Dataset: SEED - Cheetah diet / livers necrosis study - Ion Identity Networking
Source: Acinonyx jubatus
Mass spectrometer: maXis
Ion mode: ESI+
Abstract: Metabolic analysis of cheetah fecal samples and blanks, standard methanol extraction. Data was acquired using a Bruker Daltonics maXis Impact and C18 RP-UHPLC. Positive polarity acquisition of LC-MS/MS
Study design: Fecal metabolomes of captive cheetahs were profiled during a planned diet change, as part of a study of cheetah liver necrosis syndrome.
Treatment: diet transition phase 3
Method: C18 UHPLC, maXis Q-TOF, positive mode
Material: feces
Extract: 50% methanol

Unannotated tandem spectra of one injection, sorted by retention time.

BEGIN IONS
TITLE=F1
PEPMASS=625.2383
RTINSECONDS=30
622.0287 999
623.0320 263
540.0068 125
477.9897 48
558.0177 35
475.9929 30
END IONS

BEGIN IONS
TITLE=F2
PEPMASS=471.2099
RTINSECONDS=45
223.0729 999
195.0777 584
132.0669 243
294.1475 200
224.0759 123
322.1377 106
232.1461 70
166.0530 50
196.0813 49
70.0664 42
END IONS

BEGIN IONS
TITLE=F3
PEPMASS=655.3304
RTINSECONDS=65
655.3273 999
558.2814 555
231.1356 420
142.0498 175
328.1473 118
559.2767 112
445.2325 100
211.1073 99
622.0350 92
232.1386 89
END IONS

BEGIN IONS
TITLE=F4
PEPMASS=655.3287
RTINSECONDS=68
655.3273 999
558.2789 777
231.1353 641
328.1514 259
559.2846 237
142.0504 222
211.1092 92
215.1033 79
227.1048 77
622.0221 76
END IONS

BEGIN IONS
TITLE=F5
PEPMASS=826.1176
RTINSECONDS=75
622.0278 999
188.0717 460
205.0976 193
623.0287 150
189.0773 56
624.0402 42
206.1022 34
END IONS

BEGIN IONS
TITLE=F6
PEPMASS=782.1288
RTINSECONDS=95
144.0820 999
622.0251 206
161.1070 175
145.0851 67
END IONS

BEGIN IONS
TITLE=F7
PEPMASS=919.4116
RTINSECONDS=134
919.4155 999
265.0964 326
558.2905 257
788.3856 213
END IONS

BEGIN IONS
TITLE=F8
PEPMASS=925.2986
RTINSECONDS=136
922.0109 999
265.0949 248
923.0132 191
133.0502 61
138.0603 55
247.0848 52
END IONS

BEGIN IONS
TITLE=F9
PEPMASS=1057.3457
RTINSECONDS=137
265.0932 999
397.1307 298
247.0826 184
133.0503 165
229.0714 154
266.0923 141
661.2156 69
138.0588 64
204.0839 58
211.0643 43
END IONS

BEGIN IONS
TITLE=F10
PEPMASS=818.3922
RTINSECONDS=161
818.3900 999
558.2769 426
655.3302 280
233.1302 196
559.2883 180
136.0775 151
261.1258 119
231.1350 110
204.0872 95
588.2618 75
END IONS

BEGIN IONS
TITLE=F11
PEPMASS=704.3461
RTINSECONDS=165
408.1783 999
203.1036 410
295.1304 376
169.1334 307
622.3300 260
129.1014 193
622.8271 183
623.3203 167
238.1191 130
197.1323 126
END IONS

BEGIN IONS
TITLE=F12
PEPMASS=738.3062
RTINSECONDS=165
231.1340 999
133.0508 448
655.3302 313
425.2062 235
265.0976 164
656.3282 127
186.0775 126
293.1169 124
319.1652 93
558.2742 89
END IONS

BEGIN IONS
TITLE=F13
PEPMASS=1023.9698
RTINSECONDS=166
408.1776 999
861.4162 372
861.9179 247
409.1812 215
1023.9619 195
862.4200 175
942.9472 167
295.1305 157
942.4426 153
943.4454 108
END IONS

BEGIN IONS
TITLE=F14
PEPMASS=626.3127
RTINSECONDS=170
623.0303 999
624.0328 311
244.1282 151
541.0101 102
622.0314 63
540.0084 50
478.9937 45
270.1094 43
416.9740 33
542.0056 32
END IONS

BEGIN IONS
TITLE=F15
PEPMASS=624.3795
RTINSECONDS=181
622.0288 999
397.2084 174
300.1560 119
540.0064 112
477.9904 45
203.1034 40
398.2119 40
558.0147 37
END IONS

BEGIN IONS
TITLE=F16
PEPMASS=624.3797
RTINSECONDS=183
622.0286 999
540.0065 107
397.2085 103
300.1565 64
558.0148 46
477.9899 41
END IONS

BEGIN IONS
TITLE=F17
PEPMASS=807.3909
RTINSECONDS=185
401.1862 999
290.1360 788
500.2554 633
219.0819 275
419.1986 252
518.2645 226
191.0864 219
318.1469 188
291.1375 176
501.2535 161
END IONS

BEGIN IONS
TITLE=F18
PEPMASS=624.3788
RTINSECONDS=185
622.0287 999
540.0071 116
397.2079 55
477.9900 44
558.0175 37
END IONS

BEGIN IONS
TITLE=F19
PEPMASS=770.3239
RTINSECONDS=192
690.3672 999
691.3705 328
173.0927 154
692.3750 154
314.1551 131
445.1878 107
544.2685 66
189.0887 65
558.2850 54
143.0846 53
END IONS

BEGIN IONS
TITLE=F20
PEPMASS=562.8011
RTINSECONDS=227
215.1401 999
70.0665 214
216.1439 110
214.1194 107
172.0733 81
186.1248 80
183.1501 75
241.0944 67
169.1347 67
259.1057 63
END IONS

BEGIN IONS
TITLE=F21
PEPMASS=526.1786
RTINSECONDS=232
503.1630 999
485.1516 506
504.1660 216
486.1564 137
387.1858 108
505.1631 84
405.1978 72
369.1747 70
423.2065 55
487.1495 47
END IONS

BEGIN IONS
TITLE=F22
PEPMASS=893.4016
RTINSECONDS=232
331.2272 999
349.2373 404
332.2315 241
271.2061 168
313.2171 122
350.2386 120
271.0603 81
295.2093 53
333.2339 38
283.2074 37
END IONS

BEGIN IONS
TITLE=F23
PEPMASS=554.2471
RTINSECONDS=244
554.2455 999
552.2322 788
534.2196 360
536.2261 189
535.2136 177
516.2064 120
500.2104 114
427.2524 112
518.2281 109
426.2852 103
END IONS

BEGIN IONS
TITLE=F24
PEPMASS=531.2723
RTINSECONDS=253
148.0047 999
531.2701 969
472.1982 395
347.1862 280
262.1802 259
370.1672 254
402.1918 199
144.1018 162
473.2015 117
406.2600 103
END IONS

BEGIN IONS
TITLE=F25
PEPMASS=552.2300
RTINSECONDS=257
552.2316 999
534.2249 113
148.0054 97
518.2595 46
411.2475 36
535.2206 31
429.2584 30
536.2635 28
500.2578 28
516.2039 20
END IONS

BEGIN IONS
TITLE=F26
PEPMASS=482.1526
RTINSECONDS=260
441.1271 999
459.1386 719
423.1159 697
359.1321 242
361.1671 238
442.1328 205
343.1564 195
460.1457 160
126.0226 154
241.1296 138
END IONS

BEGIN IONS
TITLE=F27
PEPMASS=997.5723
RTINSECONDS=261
771.4030 999
997.5701 556
284.1411 450
383.2091 450
772.4103 386
640.3080 207
256.1454 194
511.2658 193
609.3730 191
389.1979 150
END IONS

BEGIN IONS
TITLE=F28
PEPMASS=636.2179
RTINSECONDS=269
538.2498 999
520.2415 728
539.2564 384
502.2325 326
521.2466 197
556.2619 170
504.2738 168
503.2424 120
526.2512 117
540.2536 111
END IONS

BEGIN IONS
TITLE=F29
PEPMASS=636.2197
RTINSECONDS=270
538.2488 999
520.2394 666
502.2299 423
521.2420 238
539.2561 223
504.2738 217
301.1524 210
498.2177 180
522.2363 131
526.2663 105
END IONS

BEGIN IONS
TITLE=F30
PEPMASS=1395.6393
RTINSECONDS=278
289.0917 999
229.0724 378
169.0509 182
290.0949 114
127.0390 98
439.3576 95
457.3643 87
421.3450 81
163.0606 72
211.0607 65
END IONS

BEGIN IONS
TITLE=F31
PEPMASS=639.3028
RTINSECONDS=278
301.1545 999
429.1663 964
431.1824 456
430.1724 358
302.1585 264
206.0818 262
329.1497 212
401.1749 169
328.1402 154
639.3057 137
END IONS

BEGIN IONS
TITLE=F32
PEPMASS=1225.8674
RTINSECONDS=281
373.2744 999
355.2641 882
374.2780 263
356.2682 234
391.2846 209
817.5823 79
392.2885 54
799.5723 50
818.5834 47
375.2824 40
END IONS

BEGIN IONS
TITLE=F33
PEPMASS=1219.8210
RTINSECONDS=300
389.2697 999
353.2487 819
371.2595 519
407.2802 442
390.2734 280
813.5507 227
354.2520 207
372.2630 142
335.2381 137
814.5540 133
END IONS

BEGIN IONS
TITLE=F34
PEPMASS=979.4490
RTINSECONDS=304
979.4474 999
361.0391 995
977.4326 280
641.4033 179
203.0176 135
362.0440 126
377.0322 85
642.4067 73
439.3568 71
623.3891 69
END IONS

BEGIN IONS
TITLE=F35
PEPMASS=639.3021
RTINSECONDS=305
301.1555 999
302.1593 226
429.1699 207
431.1809 156
303.1571 68
432.1859 60
165.0917 60
538.2480 48
430.1678 45
413.1666 44
END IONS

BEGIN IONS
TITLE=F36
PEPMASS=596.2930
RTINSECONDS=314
596.2932 999
578.2814 105
594.2750 105
579.2797 36
148.0070 26
563.2740 21
542.2598 21
544.3487 21
580.2923 16
560.2819 15
END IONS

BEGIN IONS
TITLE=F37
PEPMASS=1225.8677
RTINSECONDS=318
373.2751 999
355.2647 541
817.5819 286
374.2786 264
818.5856 154
356.2679 137
799.5715 83
391.2854 75
800.5750 43
819.5883 41
END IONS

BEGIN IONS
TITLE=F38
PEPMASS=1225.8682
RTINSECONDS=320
373.2752 999
355.2648 570
374.2785 267
817.5818 237
356.2682 146
818.5856 122
391.2863 75
799.5721 73
375.2818 38
800.5760 37
END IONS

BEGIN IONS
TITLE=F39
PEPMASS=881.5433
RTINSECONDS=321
355.2636 999
373.2744 695
357.2797 565
356.2670 337
374.2765 185
358.2844 175
339.2673 58
337.2534 51
375.2867 44
371.2592 40
END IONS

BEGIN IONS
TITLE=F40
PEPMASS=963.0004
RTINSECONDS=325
507.1321 999
508.1369 249
441.3764 157
423.3659 100
427.1148 89
85.0289 87
491.7406 82
177.1645 80
147.0675 76
349.1161 70
END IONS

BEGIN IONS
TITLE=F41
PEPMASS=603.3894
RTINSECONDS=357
165.0922 999
427.3570 336
151.0767 305
428.3626 156
166.0945 96
175.0758 81
205.1248 65
191.1079 62
177.0924 56
189.0891 48
END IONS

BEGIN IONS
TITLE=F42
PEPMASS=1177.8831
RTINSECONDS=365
357.2802 999
358.2834 282
375.2905 193
785.5923 150
786.5959 81
339.2697 68
376.2939 52
359.2863 36
767.5818 31
END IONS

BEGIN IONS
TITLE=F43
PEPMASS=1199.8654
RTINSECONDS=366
415.2831 999
416.2868 262
807.5736 190
413.2675 179
433.2937 129
808.5773 99
414.2705 50
417.2894 38
434.2977 33
END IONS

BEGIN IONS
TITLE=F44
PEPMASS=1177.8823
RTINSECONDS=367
357.2798 999
358.2832 265
375.2899 163
785.5911 100
339.2691 60
786.5943 51
373.2745 47
376.2934 43
359.2863 37
END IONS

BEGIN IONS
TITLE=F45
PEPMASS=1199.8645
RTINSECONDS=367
413.2675 999
415.2827 930
414.2704 305
416.2861 253
807.5730 132
433.2944 110
808.5784 63
417.2890 34
434.2973 33
END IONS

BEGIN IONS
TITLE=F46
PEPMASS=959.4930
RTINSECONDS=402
959.4961 999
485.1228 37
170.0538 31
END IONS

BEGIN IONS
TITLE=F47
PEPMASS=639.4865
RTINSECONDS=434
339.2220 999
357.2322 984
375.2437 392
639.4885 342
340.2262 186
321.2115 182
358.2332 181
376.2469 113
283.2641 41
377.2459 37
END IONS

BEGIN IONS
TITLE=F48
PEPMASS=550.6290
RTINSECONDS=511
550.6279 999
223.0613 102
355.0660 78
311.2946 59
281.0498 55
199.1336 42
73.0476 39
225.0455 32
299.0575 32
285.0063 31
END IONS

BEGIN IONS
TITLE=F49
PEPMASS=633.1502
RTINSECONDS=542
633.1504 999
357.0686 148
355.0687 76
223.0651 43
225.0440 40
224.0660 38
287.0111 35
283.2603 34
299.0711 33
356.0755 25
END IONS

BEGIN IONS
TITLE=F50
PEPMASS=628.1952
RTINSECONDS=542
355.0705 999
223.0652 404
356.0727 337
299.0627 321
285.0093 295
357.0687 206
225.0447 203
359.0262 186
371.1010 174
300.0636 144
END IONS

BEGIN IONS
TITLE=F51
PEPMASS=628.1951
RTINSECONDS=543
355.0713 999
223.0648 487
299.0636 393
285.0114 384
356.0713 329
225.0449 310
359.0302 210
357.0683 202
371.1026 200
267.0005 135
END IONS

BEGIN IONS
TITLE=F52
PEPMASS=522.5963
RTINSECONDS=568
522.5975 999
190.9029 109
END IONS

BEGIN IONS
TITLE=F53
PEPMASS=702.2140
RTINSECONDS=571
355.0712 999
223.0648 441
356.0730 360
299.0620 357
359.0289 333
357.0682 257
371.0994 249
429.0878 249
281.0523 213
285.0111 195
END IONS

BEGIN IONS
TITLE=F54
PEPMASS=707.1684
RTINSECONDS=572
707.1699 999
357.0681 85
355.0684 55
356.0747 51
223.0670 49
285.0118 39
301.0605 35
299.0642 30
287.0101 25
359.0262 23
END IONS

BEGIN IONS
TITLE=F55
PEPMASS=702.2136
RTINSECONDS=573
355.0707 999
223.0644 453
356.0728 412
359.0276 347
285.0086 326
299.0634 321
371.1024 262
429.0905 235
341.0193 203
357.0685 201
END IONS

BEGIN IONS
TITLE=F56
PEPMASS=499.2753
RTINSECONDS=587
499.2751 999
497.3846 55
184.8916 54
END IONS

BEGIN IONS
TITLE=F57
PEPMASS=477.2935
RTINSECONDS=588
253.0431 999
309.1045 273
365.1685 219
254.0486 175
310.1085 109
147.1172 97
307.1068 72
91.0565 59
363.1718 57
80.9493 53
END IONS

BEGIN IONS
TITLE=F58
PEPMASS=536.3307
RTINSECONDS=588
282.2793 999
309.1068 713
365.1690 641
253.0429 398
299.3068 273
283.2811 220
499.2754 209
281.2955 177
366.1721 159
254.0438 158
END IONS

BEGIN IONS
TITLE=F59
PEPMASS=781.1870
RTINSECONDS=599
781.1866 999
357.0688 157
355.0683 124
356.0706 116
223.0654 83
373.0997 68
299.0624 51
281.0490 50
358.0667 47
361.0292 44
END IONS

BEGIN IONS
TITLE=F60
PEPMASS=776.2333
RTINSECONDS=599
355.0706 999
299.0624 471
371.1011 417
356.0714 379
359.0293 372
223.0653 353
429.0894 279
285.0103 264
357.0697 206
341.0173 176
END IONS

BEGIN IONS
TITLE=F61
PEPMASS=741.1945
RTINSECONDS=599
299.0629 999
281.0526 692
359.0296 602
415.0385 375
149.0452 374
300.0641 357
239.0952 335
341.0161 304
355.0716 248
221.0844 234
END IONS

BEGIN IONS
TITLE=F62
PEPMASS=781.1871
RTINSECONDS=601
781.1887 999
357.0674 170
355.0710 134
223.0640 112
356.0714 82
299.0628 78
359.0305 70
358.0710 54
281.0531 52
343.0164 50
END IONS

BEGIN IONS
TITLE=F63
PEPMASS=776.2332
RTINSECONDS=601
355.0703 999
359.0310 445
299.0638 440
371.1000 370
356.0715 367
223.0645 325
429.0923 273
357.0685 261
285.0094 229
341.0218 183
END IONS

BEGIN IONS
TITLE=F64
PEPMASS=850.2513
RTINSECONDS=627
355.0704 999
356.0719 375
359.0299 355
371.1024 327
299.0627 312
429.0894 206
357.0699 184
223.0650 182
341.0205 148
285.0110 147
END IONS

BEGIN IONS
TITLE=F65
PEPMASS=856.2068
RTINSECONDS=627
856.2073 999
355.0709 333
357.0685 286
358.0666 189
356.0724 186
373.0986 103
361.0287 97
299.0681 94
371.0998 92
359.0294 79
END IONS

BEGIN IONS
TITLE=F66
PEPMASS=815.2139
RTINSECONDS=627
355.0711 999
299.0616 387
356.0718 325
239.0966 293
281.0518 257
149.0461 253
221.0851 252
359.0291 224
285.0172 185
415.0393 185
END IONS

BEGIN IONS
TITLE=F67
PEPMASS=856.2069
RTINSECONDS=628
856.2038 999
357.0686 388
355.0707 338
190.9022 282
356.0718 273
373.1070 212
361.0269 162
223.0659 152
429.0904 135
224.0648 134
END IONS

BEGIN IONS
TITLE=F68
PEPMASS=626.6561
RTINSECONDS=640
624.0327 999
623.0312 998
625.0313 175
541.0165 138
624.5272 108
540.0040 106
299.0652 72
247.9374 71
624.5877 71
355.0759 65
END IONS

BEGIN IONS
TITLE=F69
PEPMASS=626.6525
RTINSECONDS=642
623.0328 999
624.0335 799
541.0091 175
355.0743 136
190.9023 118
223.0621 105
625.0236 91
542.0165 80
477.9979 76
540.0017 71
END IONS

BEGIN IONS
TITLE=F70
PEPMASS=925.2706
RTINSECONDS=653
355.0713 999
371.1013 411
429.0891 334
922.0054 301
356.0723 260
299.0643 252
359.0291 234
223.0645 195
357.0644 171
341.0155 159
END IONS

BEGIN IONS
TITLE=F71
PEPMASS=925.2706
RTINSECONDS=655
355.0711 999
371.1021 531
356.0708 371
429.0875 363
359.0293 284
299.0627 255
445.1207 181
223.0643 166
372.1031 159
357.0675 158
END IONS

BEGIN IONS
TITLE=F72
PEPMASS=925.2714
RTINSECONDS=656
355.0708 999
371.1011 530
299.0634 396
356.0742 371
429.0899 344
357.0665 308
359.0264 296
922.0071 262
223.0638 222
281.0497 222
END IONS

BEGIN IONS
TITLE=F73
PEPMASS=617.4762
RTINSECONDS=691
559.5200 999
560.5197 439
540.0069 179
615.5758 174
561.5255 103
393.9634 87
477.9890 67
413.9774 65
351.9642 63
455.9819 52
END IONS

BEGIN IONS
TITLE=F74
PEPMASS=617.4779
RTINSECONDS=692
559.5184 999
560.5222 393
540.0063 190
615.5719 123
558.0186 77
561.5201 56
477.9818 40
475.9957 38
413.9773 31
END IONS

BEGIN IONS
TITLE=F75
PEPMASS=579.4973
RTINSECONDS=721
579.4977 999
216.9216 140
576.4153 109
90.9770 77
107.9668 68
576.3737 54
END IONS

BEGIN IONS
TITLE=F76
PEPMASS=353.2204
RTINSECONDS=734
230.1405 999
148.0883 750
124.0877 328
231.1457 153
149.0907 60
83.0624 44
END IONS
